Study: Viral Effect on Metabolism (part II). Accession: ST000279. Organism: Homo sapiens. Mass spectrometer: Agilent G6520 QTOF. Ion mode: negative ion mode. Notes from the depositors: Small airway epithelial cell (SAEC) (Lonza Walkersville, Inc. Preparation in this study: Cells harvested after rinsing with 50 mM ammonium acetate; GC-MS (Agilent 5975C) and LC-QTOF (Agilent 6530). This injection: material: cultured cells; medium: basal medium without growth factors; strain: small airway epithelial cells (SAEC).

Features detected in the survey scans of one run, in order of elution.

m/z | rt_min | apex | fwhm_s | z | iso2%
693.471 | 3.03 | 1.6e3 | 10 | 1 | -
818.394 | 3.03 | 1.4e3 | 13 | - | -
476.277 | 3.04 | 2.7e3 | 14 | - | -
641.246 | 3.04 | 2.4e3 | 8 | - | -
211.063 | 3.04 | 1.9e3 | 11 | - | -
521.170 | 3.06 | 2.8e3 | 77 | - | -
794.392 | 3.06 | 2.5e3 | 13 | 1 | -
349.205 | 3.06 | 2.3e3 | 6 | - | -
344.980 | 3.06 | 1.9e3 | 28 | - | -
474.266 | 3.06 | 1.2e3 | 14 | - | -
279.230 | 3.06 | 1.1e3 | 13 | - | -
417.033 | 3.06 | 1.1e3 | 55 | - | -
95.014 | 3.06 | 1.1e3 | 75 | - | -
279.162 | 3.08 | 3.0e3 | 9 | - | -
1070.307 | 3.08 | 2.0e3 | 45 | - | -
387.114 | 3.08 | 1.6e3 | 39 | - | -
176.982 | 3.08 | 1.2e3 | 11 | - | -
395.387 | 3.08 | 1.1e3 | 12 | - | -
792.378 | 3.09 | 3.5e3 | 13 | 1 | -
344.117 | 3.09 | 3.2e3 | 62 | - | -
383.065 | 3.09 | 1.6e3 | 20 | - | -
621.278 | 3.09 | 1.3e3 | 10 | - | -
691.317 | 3.09 | 1.2e3 | 11 | - | -
1063.296 | 3.11 | 2.6e3 | 42 | 1 | -
605.997 | 3.11 | 1.3e3 | 197 | - | -
267.145 | 3.13 | 2.4e3 | 9 | - | -
461.045 | 3.13 | 1.6e3 | 58 | - | -
765.215 | 3.13 | 1.2e3 | 12 | - | -
539.140 | 3.14 | 2.1e3 | 149 | - | -
1091.286 | 3.14 | 1.1e3 | 54 | - | -
165.023 | 3.14 | 1.1e3 | 6 | - | -
393.373 | 3.16 | 2.6e3 | 10 | 1 | -
765.185 | 3.16 | 1.3e3 | 14 | - | -
294.135 | 3.16 | 1.1e3 | 4 | - | -
744.172 | 3.18 | 1.8e3 | 66 | - | -
763.165 | 3.18 | 1.2e3 | 67 | - | -
257.049 | 3.18 | 1.1e3 | 48 | - | -
391.357 | 3.18 | 1.0e3 | 9 | - | -
742.187 | 3.19 | 1.8e3 | 62 | - | -
205.053 | 3.19 | 1.5e3 | 12 | - | -
1107.263 | 3.19 | 1.2e3 | 55 | 1 | -
275.107 | 3.19 | 1.2e3 | 15 | - | -
116.963 | 3.19 | 1.1e3 | 35 | - | -
381.081 | 3.21 | 3.1e3 | 142 | - | -
211.065 | 3.21 | 2.3e3 | 31 | - | -
723.181 | 3.21 | 2.2e3 | 61 | - | -
413.127 | 3.21 | 1.3e3 | 28 | - | -
984.995 | 3.21 | 1.1e3 | 49 | - | -
194.056 | 3.23 | 1.5e3 | 44 | - | -
1086.281 | 3.24 | 1.5e3 | 43 | 1 | -
125.013 | 3.24 | 1.2e3 | 26 | - | -
183.016 | 3.24 | 1.2e3 | 45 | - | -
653.284 | 3.26 | 3.4e3 | 9 | 1 | -
579.208 | 3.26 | 1.2e3 | 61 | - | -
192.069 | 3.26 | 1.1e3 | 28 | - | -
339.325 | 3.28 | 3.1e3 | 10 | 1 | -
242.078 | 3.29 | 1.3e3 | 46 | - | -
363.323 | 3.31 | 1.6e3 | 13 | - | -
244.986 | 3.31 | 1.6e3 | 32 | - | -
424.115 | 3.33 | 2.0e3 | 62 | - | -
275.105 | 3.33 | 1.5e3 | 99 | - | -
708.217 | 3.33 | 1.2e3 | 58 | - | -
237.108 | 3.33 | 1.1e3 | 9 | - | -
421.046 | 3.34 | 1.3e3 | 40 | - | -
287.100 | 3.34 | 1.3e3 | 32 | - | -
712.395 | 3.34 | 1.2e3 | 11 | - | -
271.084 | 3.36 | 3.4e3 | 61 | - | -
499.130 | 3.36 | 1.6e3 | 7 | - | -
639.270 | 3.36 | 1.4e3 | 10 | - | -
313.236 | 3.38 | 2.2e3 | 12 | - | -
335.294 | 3.38 | 2.0e3 | 11 | - | -
355.284 | 3.38 | 2.0e3 | 11 | - | -
370.278 | 3.38 | 1.7e3 | 8 | - | -
194.987 | 3.39 | 1.6e3 | 36 | - | -
165.021 | 3.39 | 1.1e3 | 33 | - | -
476.163 | 3.43 | 3.0e3 | 23 | - | -
313.239 | 3.43 | 2.0e3 | 8 | - | -
387.112 | 3.43 | 1.4e3 | 32 | - | -
915.593 | 3.43 | 1.2e3 | 13 | - | -
655.356 | 3.43 | 1.1e3 | 6 | - | -
138.019 | 3.44 | 1.2e3 | 28 | - | -
183.015 | 3.44 | 1.2e3 | 15 | - | -
112.985 | 3.44 | 1.1e3 | 63 | - | -
333.278 | 3.46 | 2.4e3 | 10 | - | -
365.100 | 3.46 | 2.1e3 | 151 | - | -
329.268 | 3.46 | 1.9e3 | 7 | - | -
913.577 | 3.46 | 1.7e3 | 14 | 1 | -
698.368 | 3.46 | 1.6e3 | 5 | - | -
368.261 | 3.46 | 1.4e3 | 12 | - | -
911.565 | 3.48 | 1.5e3 | 11 | 1 | -
909.546 | 3.48 | 1.3e3 | 11 | 1 | -
132.092 | 3.49 | 1.8e3 | 26 | - | -
852.273 | 3.49 | 1.1e3 | 40 | - | -
836.298 | 3.51 | 2.7e3 | 22 | - | -
873.569 | 3.51 | 1.8e3 | 13 | 1 | 50
551.199 | 3.51 | 1.3e3 | 11 | - | -
347.010 | 3.51 | 1.2e3 | 15 | - | -
136.052 | 3.51 | 1.1e3 | 28 | - | -
212.086 | 3.53 | 2.6e3 | 17 | - | -
865.569 | 3.53 | 1.9e3 | 17 | - | -
325.273 | 3.53 | 1.6e3 | 9 | - | -
429.304 | 3.53 | 1.2e3 | 13 | - | -
169.068 | 3.53 | 1.2e3 | 6 | - | -
365.265 | 3.54 | 3.2e3 | 16 | 1 | -
356.174 | 3.54 | 3.0e3 | 41 | - | -
299.258 | 3.54 | 2.9e3 | 16 | - | -
354.245 | 3.54 | 2.8e3 | 13 | - | -
170.079 | 3.54 | 1.9e3 | 27 | - | -
871.561 | 3.54 | 1.4e3 | 13 | - | -
647.358 | 3.54 | 1.3e3 | 11 | - | -
881.514 | 3.54 | 1.1e3 | 15 | 1 | -
696.360 | 3.56 | 1.6e3 | 12 | - | -
367.241 | 3.56 | 1.3e3 | 8 | - | -
837.302 | 3.56 | 1.2e3 | 15 | - | -
845.550 | 3.58 | 2.6e3 | 16 | - | -
303.232 | 3.59 | 2.9e3 | 11 | - | -
474.209 | 3.59 | 2.0e3 | 39 | - | -
495.188 | 3.59 | 1.3e3 | 23 | - | -
670.346 | 3.61 | 3.5e3 | 12 | 1 | -
422.322 | 3.61 | 1.7e3 | 11 | - | -
461.303 | 3.61 | 1.4e3 | 7 | - | -
308.190 | 3.61 | 1.2e3 | 8 | - | -
222.134 | 3.61 | 1.2e3 | 31 | - | -
1177.239 | 3.63 | 2.5e3 | 14 | - | -
847.558 | 3.63 | 2.5e3 | 16 | 1 | -
403.303 | 3.63 | 1.7e3 | 8 | - | -
508.296 | 3.63 | 1.7e3 | 10 | - | -
984.990 | 3.63 | 1.5e3 | 5 | - | -
413.126 | 3.63 | 1.5e3 | 33 | - | -
510.159 | 3.63 | 1.5e3 | 20 | - | -
846.554 | 3.63 | 1.5e3 | 17 | - | -
373.291 | 3.63 | 1.3e3 | 12 | - | -
291.100 | 3.63 | 1.2e3 | 16 | - | -
623.361 | 3.64 | 1.2e3 | 11 | - | -
707.001 | 3.64 | 1.1e3 | 11 | - | -
271.030 | 3.64 | 1.1e3 | 10 | - | -
566.333 | 3.64 | 1.1e3 | 15 | - | -
171.101 | 3.68 | 1.1e3 | 12 | - | -
125.015 | 3.68 | 1.1e3 | 17 | - | -
855.498 | 3.69 | 1.4e3 | 16 | - | -
516.154 | 3.69 | 1.3e3 | 9 | 1 | -
216.037 | 3.69 | 1.2e3 | 19 | - | -
287.098 | 3.69 | 1.1e3 | 14 | - | -
386.818 | 3.69 | 1.1e3 | 123 | - | -
821.544 | 3.71 | 2.8e3 | 14 | 1 | -
819.531 | 3.71 | 2.4e3 | 13 | 1 | -
398.119 | 3.71 | 1.7e3 | 43 | - | -
531.166 | 3.71 | 1.5e3 | 46 | - | -
829.486 | 3.71 | 1.3e3 | 12 | - | -
507.331 | 3.71 | 1.2e3 | 14 | - | -
726.372 | 3.73 | 3.3e3 | 15 | 1 | -
267.232 | 3.73 | 2.9e3 | 13 | - | -
793.519 | 3.73 | 2.7e3 | 12 | 1 | 37
234.044 | 3.73 | 2.4e3 | 9 | - | -
85.030 | 3.73 | 1.7e3 | 52 | - | -
180.060 | 3.74 | 3.4e3 | 27 | - | -
528.161 | 3.74 | 3.0e3 | 61 | - | -
71.014 | 3.74 | 2.7e3 | 84 | - | -
181.068 | 3.74 | 2.6e3 | 27 | - | -
379.243 | 3.74 | 2.1e3 | 6 | - | -
564.326 | 3.74 | 1.2e3 | 15 | - | -
477.311 | 3.74 | 1.2e3 | 10 | - | -
299.249 | 3.76 | 1.7e3 | 13 | - | -
339.207 | 3.76 | 1.1e3 | 5 | - | -
183.012 | 3.76 | 1.1e3 | 26 | - | -
277.216 | 3.78 | 2.5e3 | 11 | - | -
311.158 | 3.78 | 2.2e3 | 16 | - | -
810.517 | 3.78 | 2.0e3 | 12 | - | -
394.293 | 3.78 | 1.8e3 | 11 | 1 | -
503.161 | 3.78 | 1.5e3 | 44 | - | -
382.240 | 3.78 | 1.4e3 | 18 | - | -
293.181 | 3.78 | 1.4e3 | 25 | - | -
283.029 | 3.79 | 2.1e3 | 21 | - | -
400.114 | 3.79 | 1.8e3 | 13 | - | -
611.265 | 3.79 | 1.5e3 | 18 | - | -
107.035 | 3.79 | 1.4e3 | 24 | - | -
538.305 | 3.81 | 2.9e3 | 12 | - | -
249.029 | 3.81 | 2.4e3 | 6 | - | -
781.482 | 3.81 | 1.4e3 | 14 | - | -
338.246 | 3.81 | 1.3e3 | 13 | - | -
779.470 | 3.83 | 2.8e3 | 13 | 1 | -
344.143 | 3.83 | 2.4e3 | 15 | - | -
149.046 | 3.83 | 1.3e3 | 21 | - | -
251.201 | 3.84 | 2.9e3 | 13 | - | -
535.302 | 3.84 | 2.7e3 | 14 | 1 | -
620.237 | 3.84 | 1.5e3 | 46 | - | -
536.299 | 3.84 | 1.2e3 | 11 | - | -
334.144 | 3.84 | 1.1e3 | 26 | - | -
273.106 | 3.84 | 1.1e3 | 12 | - | -
502.151 | 3.86 | 3.4e3 | 55 | - | -
70.067 | 3.86 | 1.9e3 | 42 | - | -
131.033 | 3.86 | 1.8e3 | 63 | - | -
216.035 | 3.86 | 1.5e3 | 7 | - | -
373.176 | 3.86 | 1.3e3 | 24 | - | -
350.265 | 3.86 | 1.3e3 | 28 | - | -
237.090 | 3.86 | 1.2e3 | 19 | - | -
433.288 | 3.86 | 1.1e3 | 14 | - | -
143.035 | 3.88 | 3.0e3 | 32 | - | -
356.223 | 3.88 | 2.8e3 | 28 | - | -
503.158 | 3.88 | 2.1e3 | 41 | - | -
210.075 | 3.88 | 1.9e3 | 24 | - | -
698.342 | 3.88 | 1.1e3 | 15 | - | -
533.287 | 3.89 | 1.8e3 | 12 | 1 | -
312.238 | 3.89 | 1.1e3 | 11 | - | -
101.024 | 3.91 | 3.2e3 | 89 | - | -
518.130 | 3.91 | 2.3e3 | 36 | - | -
249.032 | 3.93 | 2.5e3 | 7 | - | -
611.259 | 3.93 | 1.7e3 | 12 | - | -
273.105 | 3.93 | 1.2e3 | 5 | - | -
851.404 | 3.94 | 1.8e3 | 16 | - | -
212.068 | 3.96 | 2.1e3 | 14 | - | -
280.982 | 3.96 | 1.5e3 | 24 | - | -
510.155 | 3.96 | 1.1e3 | 23 | - | -
314.104 | 3.98 | 2.8e3 | 50 | - | -
507.272 | 3.98 | 2.5e3 | 16 | - | -
295.125 | 3.98 | 1.8e3 | 42 | - | -
271.223 | 3.98 | 1.4e3 | 17 | - | -
172.987 | 3.99 | 3.2e3 | 8 | - | -
211.065 | 3.99 | 2.9e3 | 281 | - | -
357.186 | 3.99 | 2.3e3 | 9 | - | -
201.033 | 3.99 | 1.7e3 | 21 | - | -
125.012 | 3.99 | 1.3e3 | 23 | - | -
351.096 | 3.99 | 1.2e3 | 32 | - | -
532.128 | 3.99 | 1.1e3 | 20 | - | -
293.190 | 3.99 | 1.1e3 | 11 | - | -
483.271 | 4.01 | 2.4e3 | 14 | - | -
387.115 | 4.01 | 1.2e3 | 22 | - | -
248.054 | 4.01 | 1.1e3 | 5 | - | -
540.175 | 4.03 | 1.5e3 | 16 | - | -
239.125 | 4.03 | 1.3e3 | 17 | - | -
315.253 | 4.04 | 2.9e3 | 27 | 1 | -
311.219 | 4.04 | 1.6e3 | 28 | - | -
388.814 | 4.04 | 1.2e3 | 18 | - | -
214.050 | 4.06 | 1.3e3 | 50 | - | -
274.054 | 4.06 | 1.2e3 | 53 | - | -
355.152 | 4.06 | 1.2e3 | 33 | - | -
380.976 | 4.06 | 1.2e3 | 18 | - | -
225.186 | 4.08 | 3.5e3 | 17 | - | -
180.992 | 4.08 | 1.6e3 | 28 | - | -
420.135 | 4.08 | 1.1e3 | 23 | - | -
560.166 | 4.08 | 1.1e3 | 51 | - | -
172.038 | 4.08 | 1.1e3 | 47 | - | -
311.289 | 4.08 | 1.1e3 | 17 | - | -
253.021 | 4.09 | 2.4e3 | 52 | - | -
346.129 | 4.09 | 2.2e3 | 50 | - | -
132.996 | 4.09 | 1.5e3 | 65 | - | -
291.101 | 4.11 | 2.0e3 | 55 | - | -
431.312 | 4.11 | 1.2e3 | 17 | - | -
540.167 | 4.11 | 1.1e3 | 11 | - | -
220.065 | 4.13 | 1.8e3 | 139 | - | -
423.110 | 4.13 | 1.5e3 | 8 | - | -
498.144 | 4.13 | 1.2e3 | 57 | - | -
362.104 | 4.13 | 1.1e3 | 25 | - | -
213.185 | 4.14 | 3.3e3 | 16 | - | -
481.251 | 4.14 | 3.1e3 | 13 | 1 | -
183.018 | 4.14 | 1.1e3 | 26 | - | -
279.192 | 4.16 | 1.8e3 | 17 | - | -
272.106 | 4.16 | 1.7e3 | 46 | - | -
347.008 | 4.18 | 1.5e3 | 36 | - | -
295.129 | 4.18 | 1.3e3 | 9 | - | -
250.020 | 4.19 | 1.3e3 | 11 | - | -
258.156 | 4.19 | 1.2e3 | 15 | - | -
373.170 | 4.19 | 1.1e3 | 8 | - | -
388.119 | 4.21 | 1.3e3 | 25 | - | -
337.243 | 4.23 | 3.4e3 | 41 | - | -
152.037 | 4.23 | 1.8e3 | 23 | - | -
518.133 | 4.24 | 2.3e3 | 29 | - | -
516.146 | 4.24 | 2.0e3 | 51 | 1 | -
295.227 | 4.26 | 2.6e3 | 19 | - | -
202.054 | 4.26 | 2.2e3 | 62 | - | -
410.184 | 4.26 | 1.2e3 | 46 | - | -
455.106 | 4.26 | 1.1e3 | 17 | - | -
330.143 | 4.28 | 2.9e3 | 48 | - | -
439.318 | 4.28 | 1.5e3 | 12 | - | -
614.227 | 4.28 | 1.2e3 | 37 | - | -
132.997 | 4.28 | 1.2e3 | 6 | - | -
455.099 | 4.28 | 1.1e3 | 20 | - | -
585.180 | 4.28 | 1.1e3 | 47 | - | -
344.130 | 4.29 | 3.2e3 | 15 | - | -
212.066 | 4.29 | 1.9e3 | 22 | - | -
290.038 | 4.29 | 1.6e3 | 42 | - | -
635.204 | 4.29 | 1.5e3 | 45 | - | -
373.174 | 4.29 | 1.1e3 | 27 | - | -
311.153 | 4.31 | 1.6e3 | 11 | - | -
293.183 | 4.31 | 1.5e3 | 13 | - | -
243.064 | 4.33 | 2.9e3 | 47 | - | -
394.193 | 4.33 | 1.3e3 | 45 | - | -
619.230 | 4.34 | 2.2e3 | 50 | - | -
115.068 | 4.36 | 2.1e3 | 21 | - | -
250.017 | 4.36 | 1.6e3 | 24 | - | -
365.265 | 4.36 | 1.5e3 | 57 | - | -
562.169 | 4.36 | 1.2e3 | 63 | - | -
383.112 | 4.36 | 1.1e3 | 34 | - | -
844.267 | 4.38 | 2.9e3 | 56 | 1 | -
357.149 | 4.38 | 2.3e3 | 14 | - | -
860.242 | 4.38 | 2.0e3 | 59 | - | -
273.105 | 4.38 | 1.3e3 | 30 | - | -
311.217 | 4.39 | 1.5e3 | 15 | - | -
775.447 | 4.39 | 1.4e3 | 14 | - | -
358.153 | 4.39 | 1.1e3 | 11 | - | -
839.263 | 4.41 | 2.0e3 | 43 | - | -
237.089 | 4.41 | 1.1e3 | 13 | - | -
150.042 | 4.43 | 2.9e3 | 64 | - | -
427.319 | 4.43 | 2.1e3 | 14 | - | -
473.186 | 4.43 | 1.2e3 | 22 | - | -
293.185 | 4.44 | 1.4e3 | 15 | - | -
836.264 | 4.44 | 1.3e3 | 33 | - | -
344.123 | 4.48 | 3.6e3 | 5 | - | -
205.053 | 4.49 | 2.0e3 | 147 | - | -
492.157 | 4.49 | 1.6e3 | 25 | - | -
261.058 | 4.49 | 1.4e3 | 74 | - | -
840.262 | 4.49 | 1.3e3 | 22 | - | -
313.234 | 4.49 | 1.3e3 | 13 | - | -
540.183 | 4.51 | 2.1e3 | 31 | - | -
279.193 | 4.51 | 1.7e3 | 13 | - | -
230.123 | 4.53 | 1.6e3 | 16 | - | -
311.165 | 4.54 | 1.4e3 | 10 | - | -
352.856 | 4.56 | 1.1e3 | 42 | - | -
212.072 | 4.58 | 1.1e3 | 29 | - | -
572.239 | 4.59 | 1.3e3 | 13 | - | -
222.134 | 4.59 | 1.2e3 | 46 | - | -
503.161 | 4.61 | 1.5e3 | 33 | - | -
165.021 | 4.61 | 1.2e3 | 29 | - | -
343.280 | 4.61 | 1.1e3 | 10 | - | -
757.156 | 4.62 | 2.6e3 | 36 | - | -
742.186 | 4.62 | 2.1e3 | 37 | - | -
499.138 | 4.62 | 2.0e3 | 10 | - | -
253.023 | 4.62 | 1.4e3 | 9 | - | -
339.197 | 4.62 | 1.2e3 | 39 | - | -
1087.283 | 4.62 | 1.1e3 | 24 | 1 | -
820.270 | 4.64 | 2.2e3 | 29 | 1 | -
461.040 | 4.64 | 1.5e3 | 72 | - | -
1151.426 | 4.64 | 1.1e3 | 31 | 1 | -
297.148 | 4.64 | 1.1e3 | 11 | - | -
1091.286 | 4.64 | 1.1e3 | 35 | - | -
759.150 | 4.66 | 2.0e3 | 30 | - | -
1101.258 | 4.66 | 1.1e3 | 23 | - | -
1047.323 | 4.67 | 2.4e3 | 19 | 1 | 24
1033.327 | 4.67 | 2.1e3 | 23 | 1 | -
387.114 | 4.67 | 1.9e3 | 23 | - | -
1086.282 | 4.69 | 2.0e3 | 25 | - | -
1150.422 | 4.69 | 1.9e3 | 40 | - | -
595.237 | 4.69 | 1.6e3 | 20 | - | -
143.034 | 4.69 | 1.3e3 | 33 | - | -
690.210 | 4.69 | 1.1e3 | 11 | - | -
483.132 | 4.71 | 2.9e3 | 19 | - | -
406.110 | 4.71 | 1.9e3 | 77 | - | -
744.176 | 4.71 | 1.7e3 | 26 | - | -
316.118 | 4.71 | 1.2e3 | 9 | - | -
439.082 | 4.72 | 2.3e3 | 21 | 1 | -
383.066 | 4.72 | 2.2e3 | 47 | - | -
625.203 | 4.72 | 1.5e3 | 18 | - | -
169.122 | 4.72 | 1.2e3 | 19 | - | -
453.090 | 4.74 | 2.2e3 | 14 | - | -
216.106 | 4.74 | 1.6e3 | 16 | - | -
763.162 | 4.74 | 1.1e3 | 40 | - | -
558.220 | 4.76 | 2.2e3 | 16 | 1 | -
344.980 | 4.76 | 1.5e3 | 41 | - | -
870.282 | 4.76 | 1.4e3 | 12 | 1 | -
528.166 | 4.77 | 1.8e3 | 16 | - | -
499.236 | 4.77 | 1.2e3 | 18 | - | -
115.064 | 4.79 | 2.8e3 | 31 | - | -
478.153 | 4.79 | 2.2e3 | 43 | - | -
499.142 | 4.79 | 2.0e3 | 8 | 1 | -
125.011 | 4.79 | 1.2e3 | 15 | - | -
388.816 | 4.79 | 1.1e3 | 78 | - | -
471.171 | 4.81 | 2.5e3 | 11 | - | -
415.041 | 4.81 | 1.3e3 | 23 | - | -
244.985 | 4.81 | 1.1e3 | 19 | - | -
385.072 | 4.82 | 3.3e3 | 19 | - | -
909.297 | 4.84 | 2.5e3 | 11 | 1 | -
280.983 | 4.86 | 2.5e3 | 30 | - | -
491.160 | 4.86 | 2.2e3 | 12 | - | -
201.037 | 4.86 | 1.6e3 | 13 | - | -
1154.722 | 4.87 | 2.2e3 | 21 | 1 | -
512.143 | 4.87 | 1.8e3 | 11 | - | -
583.153 | 4.87 | 1.4e3 | 15 | - | -
421.045 | 4.87 | 1.2e3 | 16 | - | -
1149.690 | 4.87 | 1.2e3 | 22 | 1 | -
589.162 | 4.87 | 1.1e3 | 14 | - | -
147.045 | 4.89 | 2.6e3 | 25 | - | -
376.142 | 4.89 | 1.6e3 | 24 | - | -
291.104 | 4.89 | 1.3e3 | 14 | - | -
271.084 | 4.91 | 3.5e3 | 225 | - | -
1123.674 | 4.91 | 1.1e3 | 18 | 1 | -
128.035 | 4.91 | 1.1e3 | 17 | - | -
171.009 | 4.92 | 1.5e3 | 25 | - | -
600.322 | 4.94 | 2.7e3 | 26 | - | -
340.141 | 4.94 | 1.8e3 | 29 | - | -
242.080 | 4.94 | 1.2e3 | 14 | - | -
365.108 | 4.96 | 1.9e3 | 46 | - | -
316.115 | 4.96 | 1.6e3 | 28 | - | -
623.319 | 4.96 | 1.4e3 | 23 | - | -
171.102 | 4.96 | 1.3e3 | 24 | - | -
318.093 | 4.96 | 1.2e3 | 12 | - | -
242.076 | 4.97 | 1.5e3 | 13 | - | -
340.134 | 4.97 | 1.4e3 | 9 | - | -
154.049 | 4.97 | 1.2e3 | 21 | - | -
374.125 | 4.99 | 1.8e3 | 17 | 1 | -
275.107 | 4.99 | 1.7e3 | 56 | - | -
